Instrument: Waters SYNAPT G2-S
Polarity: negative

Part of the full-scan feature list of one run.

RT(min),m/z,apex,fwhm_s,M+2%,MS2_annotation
7.14,343.176,1.7e3,15,-,
7.14,405.264,1.3e3,20,-,
7.14,387.166,1.2e3,20,-,
7.14,539.286,1.1e3,53,-,
7.20,509.276,1.1e5,20,-,
7.20,421.227,8.3e3,28,5,
7.20,578.266,4.7e3,29,-,
7.20,607.349,4.2e3,17,-,
7.20,439.196,2.9e3,52,-,
7.20,245.067,2.2e3,28,-,
7.26,471.243,2.3e5,12,8,
7.26,369.175,1.5e5,12,7,
7.26,448.307,2.0e4,15,-,
7.26,493.224,1.8e4,28,-,
7.26,511.255,5.6e3,17,-,
7.26,516.294,2.5e3,32,-,
7.26,347.171,1.5e3,17,-,
7.26,239.085,1.4e3,48,-,
7.26,439.159,1.2e3,25,-,
7.26,225.065,1.1e3,32,-,
7.26,491.227,1.1e3,20,-,
7.34,413.218,2.6e4,17,-,
7.34,446.291,7.8e3,25,-,
7.34,499.291,3.5e3,25,-,
7.34,467.264,3.5e3,13,-,
7.34,445.280,1.1e3,17,-,
7.40,224.062,6.7e3,32,-,
7.40,359.171,2.2e3,13,-,
7.47,395.207,1.0e4,16,-,
7.47,567.317,6.8e3,16,-,
7.47,441.213,4.1e3,12,-,
7.47,453.212,2.4e3,20,-,
7.47,393.192,1.9e3,21,-,
7.47,463.194,1.6e3,13,-,
7.47,459.260,1.2e3,16,-,
7.53,512.268,1.2e5,12,8,C26H43NO7S [M-H]-
7.53,535.253,5.4e3,20,-,
7.53,227.129,3.2e3,21,-,
7.73,325.184,1.8e4,36,-,C18H29O3S-
7.81,293.179,7.9e3,20,-,
7.86,397.223,1.0e4,16,-,
7.86,288.619,1.9e3,40,-,
7.86,465.210,1.5e3,20,-,
7.94,327.181,1.2e3,40,-,
8.14,447.237,1.1e4,16,-,
8.20,455.246,6.8e3,12,4,
8.27,285.116,2.6e3,20,-,
8.33,315.253,2.9e3,13,-,
8.41,265.148,2.9e3,97,-,
8.80,297.244,1.2e3,16,-,
8.80,311.169,1.2e3,92,-,
9.13,339.199,8.7e3,40,8,
9.13,299.259,7.4e3,20,-,
9.13,367.246,1.5e3,15,-,
9.27,311.201,3.1e4,24,-,
9.27,297.243,1.2e3,24,-,
9.41,194.906,1.9e3,62,-,
9.49,342.872,2.1e3,53,-,
9.55,116.928,2.5e4,166,-,
9.55,307.194,2.0e3,32,-,
9.55,299.258,1.7e3,17,-,
9.55,216.854,1.4e3,40,-,
9.61,117.929,2.7e3,169,-,
9.61,337.205,2.1e3,37,-,
9.61,206.898,1.3e3,82,-,
9.61,271.228,1.2e3,40,-,
9.69,410.860,1.2e3,62,-,
9.69,114.934,1.2e3,57,-,
9.75,238.836,2.5e3,68,-,
9.75,341.142,1.1e3,17,-,
9.75,494.820,1.1e3,70,-,
9.83,274.885,2.4e3,70,-,
9.83,222.841,1.3e3,62,-,
9.88,306.823,1.5e3,65,-,
9.88,128.928,1.2e3,174,-,
9.88,426.834,1.1e3,60,-,
9.88,101.933,1.0e3,120,-,
9.96,145.924,1.1e3,88,-,
10.02,144.923,5.2e3,128,-,
10.02,431.191,1.6e3,52,-,
10.16,355.158,3.3e3,17,-,
10.22,348.886,1.1e3,57,-,
10.30,265.148,2.9e4,25,6,
10.30,333.135,1.8e3,25,-,
10.35,100.934,6.5e3,213,-,
10.35,297.153,3.4e3,45,-,
10.35,200.859,2.6e3,73,-,
10.35,416.874,1.3e3,36,-,
10.55,704.798,1.1e3,36,-,
10.77,383.188,2.5e3,16,-,
11.70,381.231,1.1e3,35,-,
12.17,321.174,1.4e3,32,-,
12.70,279.164,1.2e3,25,-,
12.78,311.168,1.0e4,53,4,C17H27O3S-
12.83,309.174,3.1e3,28,-,
12.83,379.156,1.1e3,52,-,
13.03,134.895,4.1e3,120,-,
13.11,136.892,1.6e3,89,-,
13.17,129.976,1.6e3,57,-,
13.25,788.764,3.5e3,15,28,
13.25,416.882,2.8e3,52,-,
13.25,720.778,2.8e3,15,-,
13.25,568.829,2.7e3,40,-,
13.25,348.894,1.9e3,120,-,
13.25,804.739,1.8e3,15,48,
13.25,652.792,1.8e3,20,-,
13.25,584.802,1.1e3,20,-,
13.31,248.960,3.5e4,24,-,
13.31,112.985,2.9e4,20,-,
13.31,316.947,2.9e4,24,-,
13.31,180.973,1.2e4,20,-,
13.31,332.921,7.7e3,20,-,
13.31,772.791,5.2e3,15,-,
13.31,484.869,5.1e3,15,19,
13.31,840.777,4.7e3,15,-,
13.31,704.804,4.1e3,15,-,
13.31,264.934,4.1e3,108,-,
13.31,636.817,3.6e3,15,32,
13.31,500.843,2.2e3,60,-,
13.31,102.957,1.4e3,146,-,
13.31,610.814,1.3e3,20,-,
13.31,758.816,1.2e3,12,-,
13.31,469.900,1.1e3,15,-,
13.37,390.878,1.2e3,25,-,
13.45,231.931,2.1e3,13,-,
13.45,325.184,1.2e3,37,-,
13.50,116.928,1.7e4,21,-,
13.50,421.226,3.3e3,17,-,
13.50,117.929,2.1e3,17,-,
13.50,268.868,1.6e3,12,-,
13.50,194.905,1.3e3,60,-,
13.50,200.880,1.1e3,12,-,
13.58,224.062,2.8e3,23,-,
13.58,168.989,1.3e3,25,-,
13.58,238.077,1.3e3,20,-,
13.64,246.075,1.2e3,20,-,
13.72,307.855,1.4e3,33,-,
13.72,143.935,1.0e3,40,-,
13.78,145.931,1.5e4,40,-,
13.78,235.926,7.6e3,36,-,
13.78,352.853,5.8e3,28,-,
13.78,101.941,4.1e3,31,-,
13.78,420.840,3.4e3,33,-,
13.78,356.830,2.9e3,33,8,
13.78,262.858,2.3e3,25,-,
13.78,207.931,2.2e3,56,-,
13.78,146.938,1.4e3,40,-,
13.78,488.827,1.3e3,36,-,
13.78,167.918,1.1e3,48,-,
13.84,190.928,2.1e3,36,-,
13.84,424.817,2.0e3,33,-,
13.91,151.923,3.1e3,48,-,
13.91,240.905,1.2e3,36,-,
